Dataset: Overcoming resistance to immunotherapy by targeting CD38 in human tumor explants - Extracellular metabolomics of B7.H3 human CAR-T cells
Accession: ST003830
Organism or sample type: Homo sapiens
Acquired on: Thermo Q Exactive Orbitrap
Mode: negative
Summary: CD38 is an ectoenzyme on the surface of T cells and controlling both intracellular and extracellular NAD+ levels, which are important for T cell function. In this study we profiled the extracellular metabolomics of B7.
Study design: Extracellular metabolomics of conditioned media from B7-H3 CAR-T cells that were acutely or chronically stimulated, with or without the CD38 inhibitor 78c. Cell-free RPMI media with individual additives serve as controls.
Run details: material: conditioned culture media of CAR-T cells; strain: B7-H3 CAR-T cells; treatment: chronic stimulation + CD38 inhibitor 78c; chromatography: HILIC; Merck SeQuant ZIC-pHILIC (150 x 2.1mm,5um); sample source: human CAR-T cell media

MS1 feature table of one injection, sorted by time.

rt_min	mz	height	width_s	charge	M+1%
8.47	262.061	1.0e6	10	-	-
8.47	291.052	9.0e5	16	-	-
8.47	260.943	4.8e5	12	-	-
8.47	258.945	4.4e5	10	-	-
8.47	224.940	4.0e5	8	-	-
8.47	317.108	3.6e5	10	-	-
8.47	164.836	3.1e5	14	-	-
8.47	74.962	2.3e5	15	-	-
8.47	264.932	2.3e5	12	-	-
8.47	164.984	1.8e5	20	-	-
8.47	76.763	1.7e5	9	-	-
8.47	160.030	1.5e5	8	-	-
8.49	189.040	1.2e6	9	-	-
8.49	212.056	1.1e6	14	-	-
8.49	386.089	7.6e5	5	-	-
8.49	185.009	7.0e5	9	-	-
8.49	414.084	6.5e5	5	-	-
8.49	363.037	6.3e5	13	-	-
8.49	351.037	5.6e5	10	-	-
8.49	383.026	5.3e5	8	-	-
8.49	410.024	4.8e5	5	-	-
8.49	277.037	4.1e5	15	-	-
8.49	317.031	4.0e5	10	-	-
8.49	382.030	3.8e5	7	-	-
8.49	353.053	3.7e5	7	-	-
8.49	413.036	3.4e5	10	-	-
8.49	163.034	3.3e5	13	-	-
8.49	136.863	3.1e5	10	-	-
8.49	290.990	2.6e5	5	-	-
8.49	240.002	1.9e5	8	-	-
8.51	411.021	7.7e5	5	-	-
8.51	252.883	6.3e5	6	-	-
8.51	215.067	6.1e5	9	-	-
8.51	254.881	5.9e5	6	-	-
8.51	213.051	4.5e5	9	-	-
8.51	381.084	4.2e5	6	-	-
8.51	305.032	3.5e5	21	-	-
8.51	263.040	2.9e5	8	-	-
8.51	362.026	2.6e5	7	-	-
8.51	199.024	2.4e5	14	-	-
8.51	202.035	2.3e5	10	-	-
8.51	288.992	2.3e5	6	-	-
8.51	193.013	2.1e5	10	-	-
8.51	209.030	2.0e5	7	-	-
8.51	274.056	1.6e5	12	-	-
8.53	330.918	1.4e6	10	1	28
8.53	238.007	1.3e6	10	-	-
8.53	207.068	9.3e5	8	-	-
8.53	363.022	7.7e5	7	-	-
8.53	429.068	6.0e5	8	-	-
8.53	457.062	5.7e5	7	-	-
8.53	447.061	5.2e5	6	-	-
8.53	245.125	4.6e5	8	-	-
8.53	233.077	4.5e5	10	-	-
8.53	275.040	4.5e5	6	-	-
8.53	172.072	4.3e5	15	-	-
8.53	315.984	4.3e5	12	-	-
8.53	216.051	4.2e5	13	-	-
8.53	343.979	3.9e5	9	-	-
8.53	257.924	3.7e5	6	-	-
8.53	245.030	3.4e5	8	-	-
8.53	346.991	3.4e5	8	-	-
8.53	343.088	3.4e5	6	-	-
8.53	456.066	3.4e5	7	-	-
8.53	336.898	3.0e5	6	-	-
8.53	257.030	3.0e5	13	-	-
8.53	364.889	2.8e5	15	-	-
8.53	291.072	2.8e5	9	-	-
8.53	126.019	2.6e5	17	-	-
8.53	428.072	2.6e5	10	-	-
8.53	315.093	2.6e5	5	-	-
8.53	294.082	2.3e5	8	-	-
8.53	153.868	2.2e5	12	-	-
8.53	72.993	1.9e5	47	-	-
8.53	182.824	1.9e5	7	-	-
8.53	372.970	1.5e5	6	-	-
8.55	284.048	1.2e6	10	-	-
8.55	369.120	1.2e6	7	-	-
8.55	312.908	1.1e6	7	1	17
8.55	232.924	1.0e6	16	-	-
8.55	258.920	9.9e5	7	-	-
8.55	266.001	8.0e5	10	-	-
8.55	209.934	7.6e5	7	-	-
8.55	200.020	7.5e5	8	-	-
8.55	246.056	7.2e5	23	-	-
8.55	262.056	7.2e5	8	-	-
8.55	138.875	7.1e5	7	-	-
8.55	427.052	6.7e5	6	-	-
8.55	136.877	6.2e5	8	-	-
8.55	276.931	5.6e5	8	-	-
8.55	364.954	5.2e5	6	-	-
8.55	247.040	5.0e5	10	-	-
8.55	248.077	4.9e5	10	-	-
8.55	145.061	4.8e5	3	-	-
8.55	275.088	4.4e5	12	-	-
8.55	329.922	4.2e5	7	-	-
8.55	150.886	3.3e5	14	-	-
8.55	291.065	3.2e5	8	-	-
8.55	197.958	2.9e5	12	-	-
8.55	368.124	2.7e5	8	-	-
